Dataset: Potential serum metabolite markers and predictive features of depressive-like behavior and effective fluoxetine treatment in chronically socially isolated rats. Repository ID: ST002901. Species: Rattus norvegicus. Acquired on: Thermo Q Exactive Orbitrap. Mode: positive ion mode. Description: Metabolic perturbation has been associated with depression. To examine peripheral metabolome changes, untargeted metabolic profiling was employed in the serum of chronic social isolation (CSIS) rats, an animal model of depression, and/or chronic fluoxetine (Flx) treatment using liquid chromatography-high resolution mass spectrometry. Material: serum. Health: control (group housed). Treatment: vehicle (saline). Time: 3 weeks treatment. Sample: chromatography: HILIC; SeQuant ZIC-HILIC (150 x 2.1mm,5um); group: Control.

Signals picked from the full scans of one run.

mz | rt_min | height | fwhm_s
105.0459 | 11.41 | 1.3e6 | 32
222.0458 | 11.41 | 9.7e5 | 10
90.9797 | 11.41 | 9.1e5 | 32
355.0458 | 11.41 | 6.2e5 | 16
105.0472 | 11.41 | 5.0e5 | 39
226.9663 | 11.41 | 3.6e5 | 32
433.9208 | 11.41 | 1.1e5 | 39
703.3634 | 11.46 | 7.0e5 | 29
90.9804 | 11.46 | 3.4e5 | 39
880.3371 | 11.46 | 1.7e5 | 26
430.8741 | 11.46 | 1.6e5 | 26
105.0542 | 11.46 | 1.4e5 | 23
105.0498 | 11.46 | 1.2e5 | 42
271.9805 | 11.46 | 1.2e5 | 26
64.0295 | 11.52 | 2.8e5 | 32
64.0105 | 11.52 | 2.7e5 | 33
105.0482 | 11.52 | 1.9e5 | 36
501.9079 | 11.52 | 1.2e5 | 29
199.9903 | 11.57 | 1.6e6 | 32
600.8812 | 11.57 | 1.6e6 | 36
716.8774 | 11.57 | 1.5e6 | 32
805.3448 | 11.57 | 1.0e6 | 29
852.8521 | 11.57 | 1.0e6 | 29
70.5405 | 11.57 | 1.0e6 | 10
811.8514 | 11.57 | 9.3e5 | 19
771.3512 | 11.57 | 8.2e5 | 26
709.8701 | 11.57 | 8.1e5 | 29
737.3576 | 11.57 | 8.0e5 | 26
777.8571 | 11.57 | 7.1e5 | 29
675.8760 | 11.57 | 6.8e5 | 23
669.3704 | 11.57 | 6.6e5 | 29
743.8633 | 11.57 | 6.1e5 | 32
90.9725 | 11.57 | 5.7e5 | 13
873.3321 | 11.57 | 5.6e5 | 29
78.0946 | 11.57 | 5.4e5 | 16
845.8438 | 11.57 | 4.8e5 | 29
879.8375 | 11.57 | 4.4e5 | 29
532.8940 | 11.57 | 4.0e5 | 36
641.8827 | 11.57 | 3.9e5 | 32
85.6487 | 11.57 | 3.8e5 | 16
812.3527 | 11.57 | 3.1e5 | 32
93.2030 | 11.57 | 2.5e5 | 16
498.9383 | 11.57 | 2.4e5 | 29
184.0942 | 11.57 | 2.3e5 | 20
785.8676 | 11.57 | 1.9e5 | 32
64.0016 | 11.57 | 1.6e5 | 46
458.9445 | 11.57 | 1.5e5 | 32
105.0710 | 11.57 | 1.4e5 | 39
105.0310 | 11.57 | 1.4e5 | 39
710.3717 | 11.57 | 1.3e5 | 36
539.9018 | 11.57 | 1.1e5 | 23
546.3514 | 11.57 | 1.0e5 | 13
153.9906 | 11.63 | 1.6e6 | 13
140.0680 | 11.63 | 8.7e5 | 23
839.3369 | 11.63 | 5.9e5 | 29
158.9586 | 11.63 | 5.2e5 | 23
474.9391 | 11.63 | 4.6e5 | 39
601.3830 | 11.63 | 3.5e5 | 32
607.8893 | 11.63 | 3.3e5 | 32
567.3894 | 11.63 | 2.0e5 | 33
678.9003 | 11.63 | 2.0e5 | 39
744.3647 | 11.63 | 1.8e5 | 32
814.8750 | 11.63 | 1.4e5 | 23
133.0000 | 11.63 | 1.3e5 | 20
226.9466 | 11.68 | 1.0e6 | 19
217.1042 | 11.68 | 3.4e5 | 49
610.9132 | 11.68 | 2.3e5 | 39
798.8755 | 11.68 | 2.0e5 | 19
746.8876 | 11.68 | 1.8e5 | 26
242.0751 | 11.68 | 1.5e5 | 23
662.9027 | 11.68 | 1.5e5 | 19
64.0297 | 11.68 | 1.5e5 | 16
519.3240 | 11.68 | 6.6e4 | 42
757.9039 | 11.73 | 1.5e6 | 13
309.0039 | 11.73 | 1.4e6 | 10
151.0476 | 11.73 | 7.7e5 | 10
241.0166 | 11.73 | 5.2e5 | 13
764.3762 | 11.73 | 3.7e5 | 10
129.0643 | 11.73 | 2.8e5 | 20
730.8887 | 11.73 | 1.6e5 | 16
110.0199 | 11.79 | 1.5e6 | 13
144.9819 | 11.79 | 1.2e6 | 19
182.9850 | 11.79 | 9.0e5 | 10
304.8936 | 11.79 | 6.4e5 | 13
372.8811 | 11.79 | 2.8e5 | 13
240.0783 | 11.79 | 2.7e5 | 208
365.1047 | 11.79 | 2.1e5 | 13
241.0797 | 11.79 | 1.6e5 | 10
433.0922 | 11.79 | 1.0e5 | 20
242.9249 | 11.79 | 1.0e5 | 16
239.0133 | 11.79 | 9.2e4 | 29
83.0513 | 11.79 | 7.1e4 | 29
885.9417 | 11.84 | 6.9e5 | 10
874.9510 | 11.84 | 6.6e5 | 13
863.9584 | 11.84 | 5.0e5 | 16
64.0189 | 11.84 | 3.8e5 | 42
852.9686 | 11.84 | 3.7e5 | 13
274.0592 | 11.90 | 4.0e5 | 10
151.0474 | 11.95 | 1.0e6 | 10
74.0964 | 11.95 | 9.9e5 | 16
255.9774 | 11.95 | 6.0e5 | 13
191.1024 | 11.95 | 3.9e5 | 10
186.1057 | 11.95 | 3.3e5 | 13
102.0548 | 12.01 | 9.5e5 | 16
192.0370 | 12.01 | 7.1e5 | 13
80.0494 | 12.01 | 2.6e5 | 13
207.0138 | 12.01 | 1.9e5 | 10
125.0709 | 12.01 | 1.7e5 | 16
112.0391 | 12.01 | 1.5e5 | 10
268.9824 | 12.01 | 1.2e5 | 10
82.0651 | 12.01 | 1.1e5 | 10
107.0602 | 12.01 | 1.0e5 | 16
125.0758 | 12.01 | 8.3e4 | 52
79.0429 | 12.06 | 1.2e6 | 10
117.0657 | 12.06 | 8.0e5 | 13
61.0398 | 12.06 | 7.1e5 | 63
72.0807 | 12.06 | 5.3e5 | 46
83.0579 | 12.06 | 4.5e5 | 13
66.0339 | 12.06 | 1.4e5 | 507
174.1275 | 12.06 | 5.9e4 | 219
149.0265 | 12.11 | 1.1e6 | 13
113.1072 | 12.11 | 6.2e5 | 19
542.3207 | 12.11 | 1.0e5 | 19
83.0805 | 12.11 | 6.2e4 | 45
566.3205 | 12.11 | 5.6e4 | 19
209.9458 | 12.11 | 5.3e4 | 36
74.0600 | 12.17 | 6.5e5 | 13
173.0782 | 12.17 | 3.8e5 | 149
518.3208 | 12.17 | 2.5e5 | 26
127.0862 | 12.17 | 1.9e5 | 10
218.0008 | 12.17 | 1.8e5 | 10
158.1174 | 12.17 | 1.6e5 | 76
124.0999 | 12.17 | 1.4e5 | 165
544.3381 | 12.17 | 1.3e5 | 33
138.0547 | 12.17 | 9.3e4 | 23
160.0966 | 12.17 | 6.3e4 | 20
780.5490 | 12.17 | 4.7e4 | 23
282.1177 | 12.17 | 4.4e4 | 16
229.1542 | 12.17 | 4.2e4 | 33
156.0419 | 12.17 | 3.4e4 | 66
132.0766 | 12.22 | 1.6e6 | 13
150.0759 | 12.22 | 1.2e6 | 10
116.0341 | 12.22 | 8.5e5 | 13
277.0377 | 12.22 | 4.6e5 | 13
304.0485 | 12.22 | 4.2e5 | 13
74.0236 | 12.22 | 4.0e5 | 20
234.0820 | 12.22 | 3.2e5 | 13
203.1023 | 12.22 | 2.1e5 | 13
154.0206 | 12.22 | 2.1e5 | 13
176.1027 | 12.22 | 1.9e5 | 13
134.0577 | 12.22 | 1.9e5 | 10
157.0605 | 12.22 | 1.5e5 | 13
497.3423 | 12.22 | 1.2e5 | 23
156.0766 | 12.22 | 1.1e5 | 10
546.3527 | 12.22 | 1.0e5 | 23
251.0996 | 12.22 | 6.0e4 | 23
140.0705 | 12.22 | 5.9e4 | 86
129.1044 | 12.22 | 5.1e4 | 49
123.0915 | 12.22 | 3.3e4 | 73
342.3359 | 12.22 | 3.0e4 | 13
120.0806 | 12.27 | 3.5e5 | 99
896.4838 | 12.27 | 3.1e5 | 10
92.0463 | 12.27 | 1.3e5 | 13
79.9897 | 12.27 | 1.1e5 | 66
252.1074 | 12.27 | 8.6e4 | 23
157.0970 | 12.27 | 7.4e4 | 69
144.0654 | 12.27 | 7.2e4 | 52
274.0899 | 12.27 | 4.8e4 | 13
81.0422 | 12.27 | 4.7e4 | 133
553.7764 | 12.27 | 3.9e4 | 20
815.6958 | 12.27 | 3.3e4 | 13
86.0234 | 12.27 | 2.9e4 | 103
77.0912 | 12.27 | 2.9e4 | 103
122.0712 | 12.27 | 2.6e4 | 26
273.1665 | 12.27 | 2.5e4 | 16
139.0551 | 12.33 | 1.2e6 | 13
114.0661 | 12.33 | 1.0e6 | 20
178.0084 | 12.33 | 7.3e5 | 10
74.0600 | 12.33 | 6.6e5 | 30
249.1076 | 12.33 | 5.6e5 | 13
130.1589 | 12.33 | 5.4e5 | 49
146.0810 | 12.33 | 4.5e5 | 33
166.0861 | 12.33 | 3.6e5 | 176
199.9904 | 12.33 | 1.9e5 | 13
183.0189 | 12.33 | 1.6e5 | 10
122.0843 | 12.33 | 1.2e5 | 72
234.0968 | 12.33 | 1.2e5 | 23
124.0887 | 12.33 | 1.1e5 | 13
143.0813 | 12.33 | 6.3e4 | 156
133.0316 | 12.33 | 4.6e4 | 49
182.0810 | 12.33 | 3.1e4 | 80
204.1227 | 12.33 | 2.8e4 | 30
77.0700 | 12.33 | 2.7e4 | 103
145.1051 | 12.33 | 2.7e4 | 33
205.0968 | 12.33 | 2.5e4 | 84
92.0368 | 12.33 | 2.3e4 | 66
164.0916 | 12.49 | 4.2e5 | 13
145.0969 | 12.49 | 3.1e4 | 20
60.0558 | 12.55 | 5.5e5 | 100
309.1286 | 12.55 | 4.3e5 | 33
226.9511 | 12.55 | 1.7e5 | 23
310.1125 | 12.55 | 8.6e4 | 33
138.0547 | 12.55 | 8.2e4 | 27
331.1106 | 12.55 | 8.0e4 | 33
83.0516 | 12.55 | 7.4e4 | 52
380.2551 | 12.55 | 6.1e4 | 80
273.0816 | 12.55 | 4.5e4 | 13
146.0599 | 12.55 | 3.7e4 | 103
292.1018 | 12.55 | 3.4e4 | 33
216.9225 | 12.55 | 3.2e4 | 13
294.9382 | 12.55 | 3.2e4 | 13
353.0926 | 12.55 | 3.1e4 | 13
230.2475 | 12.55 | 2.4e4 | 84
273.1075 | 12.55 | 2.3e4 | 23
129.1021 | 12.61 | 8.5e5 | 17
113.1072 | 12.61 | 5.7e5 | 17
130.1589 | 12.61 | 5.2e5 | 17
141.1133 | 12.61 | 5.0e5 | 43
402.1255 | 12.61 | 3.6e5 | 17
212.1002 | 12.61 | 3.3e5 | 10
83.0567 | 12.61 | 2.4e5 | 13
302.2067 | 12.61 | 1.8e5 | 36
860.4708 | 12.61 | 1.5e5 | 17
406.1327 | 12.61 | 8.9e4 | 13
759.5710 | 12.61 | 6.5e4 | 173
60.0809 | 12.61 | 5.9e4 | 129
238.1113 | 12.61 | 4.6e4 | 87
118.1225 | 12.61 | 4.1e4 | 136
100.0790 | 12.61 | 2.5e4 | 87
182.0090 | 12.61 | 2.1e4 | 87
195.0569 | 12.61 | 2.1e4 | 90
203.2228 | 12.61 | 1.9e4 | 23
227.0634 | 12.66 | 2.8e5 | 13
188.0551 | 12.66 | 2.5e5 | 13
126.0184 | 12.66 | 2.0e4 | 70
176.1130 | 12.72 | 1.9e5 | 13
142.0497 | 12.72 | 1.5e5 | 20
177.0867 | 12.72 | 1.4e5 | 20
68.0494 | 12.72 | 4.6e4 | 17
198.0040 | 12.72 | 2.4e4 | 27
101.0725 | 12.72 | 2.0e4 | 36
703.5730 | 12.72 | 2.0e4 | 30
373.1796 | 12.77 | 1.2e6 | 13
214.0584 | 12.77 | 1.0e6 | 13
200.1026 | 12.77 | 9.9e5 | 10
220.0664 | 12.77 | 9.5e5 | 20
120.0654 | 12.77 | 8.9e5 | 36
177.1001 | 12.77 | 8.6e5 | 13
115.0864 | 12.77 | 8.6e5 | 13
104.0705 | 12.77 | 6.6e5 | 73
114.0548 | 12.77 | 5.7e5 | 13
133.0969 | 12.77 | 4.6e5 | 13
160.0733 | 12.77 | 4.2e5 | 10
141.0656 | 12.77 | 4.2e5 | 13
496.3389 | 12.77 | 4.1e5 | 76
114.0741 | 12.77 | 2.7e5 | 13
395.1616 | 12.77 | 2.7e5 | 13
86.0598 | 12.77 | 2.5e5 | 268
271.0481 | 12.77 | 2.0e5 | 13
520.3392 | 12.77 | 1.9e5 | 130
153.0631 | 12.77 | 1.9e5 | 10
130.0973 | 12.77 | 1.8e5 | 13
158.0922 | 12.77 | 1.8e5 | 13
181.0581 | 12.77 | 1.4e5 | 16
782.5672 | 12.77 | 7.6e4 | 159
81.0472 | 12.77 | 5.5e4 | 57
288.1910 | 12.77 | 4.6e4 | 30
96.0573 | 12.77 | 3.7e4 | 60
168.0763 | 12.77 | 3.5e4 | 43
126.0912 | 12.77 | 3.1e4 | 84
123.0798 | 12.77 | 3.1e4 | 36
784.5790 | 12.77 | 3.1e4 | 47
174.1123 | 12.77 | 3.1e4 | 80
298.0088 | 12.77 | 3.0e4 | 13
150.0550 | 12.77 | 2.9e4 | 103
165.1020 | 12.77 | 2.7e4 | 56
173.1283 | 12.77 | 2.7e4 | 84
226.1644 | 12.77 | 2.4e4 | 80
132.0806 | 12.77 | 2.3e4 | 63
170.1173 | 12.77 | 1.9e4 | 47
114.0661 | 12.83 | 9.4e5 | 87
106.0497 | 12.83 | 5.3e5 | 37
141.1133 | 12.83 | 4.6e5 | 43
146.0810 | 12.83 | 4.2e5 | 53
83.0577 | 12.83 | 4.1e5 | 87
286.1389 | 12.83 | 1.7e5 | 13
417.1435 | 12.83 | 1.4e5 | 13
191.0659 | 12.83 | 1.3e5 | 10
270.0636 | 12.83 | 1.3e5 | 30
758.5678 | 12.83 | 1.2e5 | 166
522.3549 | 12.83 | 6.9e4 | 173
88.0505 | 12.83 | 5.1e4 | 103
236.0403 | 12.83 | 4.7e4 | 16
222.1485 | 12.83 | 2.1e4 | 33
401.1733 | 12.88 | 2.4e5 | 17
288.0741 | 12.88 | 1.3e5 | 33
310.0558 | 12.88 | 2.9e4 | 33
136.9998 | 12.88 | 2.3e4 | 30
195.9932 | 12.88 | 2.2e4 | 23
95.0564 | 12.88 | 2.0e4 | 77
83.0577 | 12.94 | 4.0e5 | 56
89.0687 | 12.94 | 1.6e5 | 13
834.8877 | 12.94 | 1.3e5 | 23
126.0218 | 12.94 | 7.1e4 | 76
651.2437 | 12.94 | 3.7e4 | 17
121.0646 | 12.94 | 3.0e4 | 60
202.1072 | 12.94 | 2.0e4 | 54
270.1000 | 12.99 | 5.0e5 | 13
266.1593 | 12.99 | 3.0e5 | 13
260.0266 | 12.99 | 1.5e5 | 10
180.0863 | 12.99 | 1.5e5 | 23
124.0887 | 12.99 | 1.1e5 | 50
250.0915 | 12.99 | 4.1e4 | 27
103.0864 | 12.99 | 3.9e4 | 305
128.0816 | 12.99 | 2.7e4 | 87
222.0855 | 12.99 | 2.6e4 | 103
167.0448 | 12.99 | 2.4e4 | 57
204.1228 | 12.99 | 2.4e4 | 60
109.0715 | 12.99 | 2.4e4 | 97
381.2597 | 12.99 | 2.2e4 | 54
216.0629 | 13.05 | 1.6e6 | 10
298.1003 | 13.05 | 1.0e6 | 13
305.1449 | 13.05 | 8.7e5 | 13
130.1589 | 13.05 | 5.9e5 | 27
138.1024 | 13.05 | 3.0e5 | 17
238.0447 | 13.05 | 2.7e5 | 13
320.0821 | 13.05 | 2.6e5 | 13
522.2021 | 13.05 | 1.9e5 | 13
342.0641 | 13.05 | 1.2e5 | 17
259.1760 | 13.05 | 1.2e5 | 13
327.1267 | 13.05 | 1.2e5 | 10
240.1337 | 13.05 | 1.1e5 | 13
425.2110 | 13.05 | 9.5e4 | 13
99.0551 | 13.05 | 7.0e4 | 245
259.0916 | 13.05 | 6.5e4 | 13
268.1020 | 13.05 | 6.2e4 | 23
168.0653 | 13.05 | 4.6e4 | 17
783.5696 | 13.05 | 4.2e4 | 100
760.5806 | 13.05 | 4.1e4 | 97
142.1166 | 13.05 | 3.7e4 | 130
106.0861 | 13.05 | 3.1e4 | 103
597.2917 | 13.05 | 2.8e4 | 13
122.0599 | 13.05 | 2.7e4 | 87
232.1116 | 13.05 | 2.4e4 | 50
188.0915 | 13.05 | 2.2e4 | 87
144.9820 | 13.10 | 1.3e6 | 90
235.0920 | 13.10 | 7.9e5 | 13
138.0547 | 13.10 | 6.7e4 | 67
109.0759 | 13.10 | 5.6e4 | 37
81.0426 | 13.10 | 4.5e4 | 84
212.1042 | 13.10 | 3.6e4 | 13
170.1285 | 13.10 | 2.5e4 | 100
273.1665 | 13.10 | 2.4e4 | 40
220.0814 | 13.16 | 4.8e4 | 23
241.0290 | 13.16 | 3.9e4 | 54
294.2269 | 13.16 | 2.6e4 | 90
295.0952 | 13.22 | 1.9e5 | 13
270.9770 | 13.22 | 5.5e4 | 47
124.0756 | 13.22 | 5.3e4 | 203
647.8159 | 13.22 | 4.3e4 | 20
243.0949 | 13.22 | 3.7e4 | 27
135.0026 | 13.27 | 1.3e5 | 60
134.0599 | 13.27 | 1.0e5 | 44
216.9225 | 13.27 | 3.0e4 | 47
294.9383 | 13.27 | 2.1e4 | 51
169.0969 | 13.33 | 6.7e5 | 30
152.0704 | 13.33 | 5.3e5 | 30
184.1443 | 13.33 | 1.9e5 | 17
124.0887 | 13.33 | 9.4e4 | 17
171.1126 | 13.33 | 5.5e4 | 13
181.0081 | 13.33 | 2.3e4 | 54
277.0460 | 13.38 | 3.5e5 | 13
241.0485 | 13.38 | 2.1e5 | 10
246.0943 | 13.38 | 2.0e5 | 37
224.1125 | 13.38 | 1.5e5 | 40
206.1020 | 13.38 | 7.8e4 | 40
126.0218 | 13.38 | 7.3e4 | 13
338.1551 | 13.38 | 6.7e4 | 23
151.0864 | 13.38 | 5.2e4 | 47
82.9448 | 13.38 | 1.9e4 | 37
698.3399 | 13.44 | 3.1e5 | 13
288.1911 | 13.44 | 1.4e5 | 20
243.1447 | 13.44 | 1.2e5 | 20
262.1029 | 13.44 | 1.0e5 | 20
302.1340 | 13.44 | 5.0e4 | 13
254.1494 | 13.44 | 3.6e4 | 30
415.7209 | 13.44 | 2.9e4 | 24
290.0864 | 13.44 | 2.2e4 | 17
238.1545 | 13.50 | 7.0e5 | 17
582.2923 | 13.50 | 6.9e5 | 20
266.1593 | 13.50 | 2.4e5 | 14
668.3339 | 13.50 | 8.3e4 | 20
227.1386 | 13.55 | 1.8e5 | 14
245.1603 | 13.55 | 7.1e4 | 14
672.1932 | 13.55 | 2.6e4 | 17
632.8160 | 13.61 | 1.4e6 | 14
130.1589 | 13.61 | 4.8e5 | 20
70.0651 | 13.61 | 2.1e5 | 27
309.1287 | 13.61 | 8.7e4 | 17
643.8063 | 13.61 | 5.7e4 | 14
